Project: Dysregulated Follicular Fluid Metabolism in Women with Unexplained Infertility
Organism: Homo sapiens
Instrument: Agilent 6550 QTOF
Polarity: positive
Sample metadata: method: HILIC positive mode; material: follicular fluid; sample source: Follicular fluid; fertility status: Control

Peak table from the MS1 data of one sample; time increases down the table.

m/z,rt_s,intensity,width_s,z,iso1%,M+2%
441.249,974,2.3e3,48,-,-,-
348.191,974,2.1e3,309,-,-,-
170.090,974,1.5e3,60,-,-,-
378.165,974,1.3e3,68,-,-,-
225.131,974,1.3e3,54,-,-,-
477.280,974,1.3e3,37,-,-,-
339.188,979,2.6e3,81,-,-,-
395.195,979,2.3e3,123,-,-,-
259.108,979,1.8e3,83,-,-,-
128.069,979,1.6e3,100,-,-,-
269.114,979,1.5e3,37,-,-,-
406.242,979,1.4e3,43,-,-,-
522.259,979,1.4e3,43,-,-,-
155.079,979,1.4e3,16,-,-,-
227.117,979,1.3e3,35,-,-,-
183.110,979,1.2e3,80,-,-,-
200.071,979,1.2e3,43,-,-,-
361.100,979,1.2e3,57,-,-,-
138.126,982,6.6e3,368,-,-,-
427.221,982,2.0e3,298,-,-,-
135.048,982,1.9e3,100,-,-,-
124.110,982,1.7e3,91,-,-,-
138.054,982,1.6e3,93,-,-,-
233.080,982,1.2e3,62,-,-,-
361.147,982,1.2e3,45,-,-,-
171.056,982,1.2e3,16,-,-,-
348.154,987,5.0e3,399,-,-,-
339.031,987,3.6e3,118,-,-,-
766.524,987,2.7e3,21,-,-,-
246.240,987,2.6e3,43,-,-,-
245.094,987,1.8e3,86,-,-,-
410.239,987,1.8e3,19,-,-,-
365.218,990,5.4e3,78,-,-,-
590.421,990,4.9e3,23,-,-,-
634.446,990,4.9e3,23,-,-,-
230.245,990,4.7e3,39,-,-,-
608.266,990,4.5e3,27,-,-,-
546.394,990,3.6e3,30,-,-,-
678.472,990,3.6e3,38,-,-,-
722.497,990,3.6e3,30,-,-,-
301.137,990,3.5e3,100,-,-,-
502.369,990,2.7e3,35,-,-,-
607.259,990,2.7e3,43,-,-,-
286.271,990,2.7e3,27,-,-,-
612.498,995,8.6e3,15,-,-,-
302.302,995,7.6e3,39,1,23,-
330.333,995,6.2e3,32,-,-,-
178.074,995,4.8e3,39,-,-,-
427.091,995,4.4e3,35,-,-,-
345.156,995,3.0e3,54,-,-,-
286.307,995,3.0e3,32,-,-,-
402.353,995,2.5e3,15,-,-,-
258.276,995,2.3e3,48,-,-,-
332.328,998,7.0e3,38,-,-,-
358.364,998,5.7e3,24,-,-,-
372.343,998,5.3e3,30,-,-,-
449.072,998,4.9e3,32,-,-,-
326.375,998,4.7e3,40,-,-,-
121.030,998,4.4e3,20,-,-,-
312.359,998,4.4e3,32,-,-,-
471.054,998,3.3e3,32,-,-,-
430.384,998,2.9e3,24,-,-,-
178.121,998,2.8e3,352,-,-,-
284.328,998,2.6e3,43,-,-,-
314.339,998,2.2e3,28,-,-,-
427.277,1002,6.1e3,15,-,-,-
167.032,1002,4.0e3,15,-,-,-
417.158,1002,3.8e3,23,-,-,-
493.035,1002,2.2e3,27,-,-,-
418.159,1002,2.2e3,88,-,-,-
547.399,1006,3.6e3,27,-,-,-
340.390,1006,3.5e3,32,-,-,-
299.147,1006,3.4e3,384,-,-,-
335.177,1006,2.8e3,440,-,-,-
344.210,1009,4.1e3,43,-,-,-
157.139,1009,1.8e3,24,-,-,-
367.137,1009,1.8e3,51,-,-,-
330.194,1009,1.7e3,27,-,-,-
477.252,1009,1.6e3,48,-,-,-
296.128,1009,1.5e3,35,-,-,-
415.140,1014,5.5e3,71,1,44,-
375.258,1014,3.2e3,43,-,-,-
403.196,1014,3.2e3,392,-,-,-
509.498,1014,2.5e3,40,-,-,-
470.252,1014,2.3e3,44,-,-,-
349.209,1014,2.0e3,48,-,-,-
551.281,1014,1.7e3,28,-,-,-
496.268,1014,1.6e3,32,-,-,-
436.223,1014,1.5e3,40,-,-,-
456.239,1014,1.5e3,21,-,-,-
358.224,1017,8.8e3,43,1,32,-
515.407,1017,7.0e3,16,-,-,-
282.276,1017,6.8e3,68,-,-,-
685.429,1017,5.5e3,21,-,-,-
680.474,1017,4.6e3,16,-,-,-
540.532,1017,2.8e3,44,-,-,-
758.562,1017,2.1e3,16,-,-,-
356.167,1017,2.1e3,44,-,-,-
772.589,1017,2.0e3,16,-,-,-
396.222,1017,1.9e3,32,-,-,-
282.151,1017,1.8e3,27,-,-,-
411.106,1017,1.8e3,32,-,-,-
575.485,1017,1.6e3,19,-,-,-
361.157,1017,1.5e3,27,-,-,-
568.563,1022,5.2e3,32,1,39,-
786.594,1022,4.6e3,27,1,48,-
774.593,1022,3.7e3,27,1,53,-
254.140,1022,3.0e3,488,-,-,-
281.292,1022,2.8e3,24,-,-,-
311.195,1022,2.7e3,375,-,-,-
270.955,1022,2.6e3,78,-,-,-
610.616,1022,2.5e3,24,-,-,-
241.126,1022,2.3e3,393,-,-,-
241.201,1022,2.0e3,32,-,-,-
335.102,1022,1.8e3,37,-,-,-
451.250,1022,1.7e3,35,-,-,-
325.140,1022,1.7e3,32,-,-,-
546.482,1022,1.7e3,24,-,-,-
141.101,1022,1.7e3,232,-,-,-
135.076,1022,1.6e3,40,-,-,-
596.592,1025,5.4e3,35,1,35,-
800.609,1025,3.1e3,32,-,-,-
143.152,1025,3.1e3,75,-,-,-
423.166,1025,2.2e3,40,-,-,-
638.648,1025,2.1e3,20,-,-,-
111.089,1025,1.9e3,35,-,-,-
217.091,1025,1.9e3,23,-,-,-
519.291,1025,1.8e3,32,-,-,-
227.119,1025,1.7e3,155,-,-,-
490.228,1025,1.5e3,35,-,-,-
401.182,1025,1.4e3,44,-,-,-
814.625,1030,9.0e3,32,1,53,-
615.574,1030,8.9e3,28,1,39,-
708.690,1030,3.9e3,19,1,52,-
419.227,1030,3.4e3,389,-,-,-
471.088,1030,2.9e3,75,-,-,-
628.544,1030,2.8e3,112,-,-,-
301.224,1030,2.2e3,19,-,-,-
431.189,1030,2.1e3,48,-,-,-
221.199,1030,2.1e3,32,-,-,-
290.119,1030,1.8e3,39,-,-,-
223.214,1030,1.7e3,16,-,-,-
265.048,1030,1.6e3,37,-,-,-
142.095,1030,1.4e3,16,-,-,-
311.160,1033,7.0e3,402,-,-,-
362.170,1033,6.0e3,313,1,29,-
656.575,1033,4.2e3,24,-,-,-
295.164,1033,2.8e3,499,-,-,-
289.225,1033,2.5e3,19,-,-,-
275.209,1033,2.2e3,16,-,-,-
234.979,1033,1.8e3,40,-,-,-
267.125,1033,1.7e3,21,-,-,-
412.227,1033,1.4e3,24,-,-,-
459.969,1033,1.3e3,21,-,-,-
243.182,1038,5.3e3,29,-,-,-
285.230,1038,5.1e3,27,-,-,-
469.129,1038,4.2e3,140,-,-,-
243.202,1038,3.4e3,31,-,-,-
233.162,1038,3.2e3,32,-,-,-
272.965,1038,3.0e3,43,-,-,-
171.184,1038,2.5e3,24,-,-,-
217.088,1038,2.2e3,24,-,-,-
112.111,1038,1.9e3,24,-,-,-
358.146,1038,1.7e3,27,-,-,-
306.113,1038,1.7e3,36,-,-,-
259.212,1038,1.6e3,16,-,-,-
417.211,1038,1.6e3,51,-,-,-
219.180,1041,8.3e3,32,-,-,-
407.192,1041,7.9e3,387,1,26,-
126.126,1041,7.1e3,35,-,-,-
224.129,1041,6.6e3,395,-,-,-
185.199,1041,6.5e3,32,-,-,-
684.606,1041,4.7e3,24,1,56,-
433.207,1041,4.6e3,389,1,36,-
134.094,1041,4.5e3,32,-,-,-
245.198,1041,3.0e3,37,-,-,-
346.175,1041,2.9e3,468,-,-,-
145.089,1041,2.9e3,16,-,-,-
146.094,1041,2.9e3,40,-,-,-
123.053,1041,2.7e3,286,-,-,-
382.412,1041,2.3e3,24,-,-,-
495.145,1041,2.3e3,59,-,-,-
490.264,1041,2.0e3,376,-,-,-
430.692,1041,2.0e3,32,-,-,-
144.079,1041,2.0e3,149,-,-,-
265.000,1041,1.9e3,24,-,-,-
447.222,1041,1.9e3,48,-,-,-
432.689,1041,1.8e3,24,-,-,-
314.776,1041,1.7e3,24,-,-,-
241.144,1041,1.7e3,39,-,-,-
281.029,1041,1.6e3,24,-,-,-
203.151,1046,5.8e3,40,-,-,-
332.160,1046,5.6e3,399,-,-,-
283.192,1046,4.3e3,32,-,-,-
291.133,1046,4.2e3,341,-,-,-
712.638,1046,3.8e3,19,-,-,-
293.149,1046,3.5e3,492,-,-,-
376.186,1046,2.4e3,491,-,-,-
244.108,1046,2.2e3,56,-,-,-
348.190,1046,2.2e3,163,-,-,-
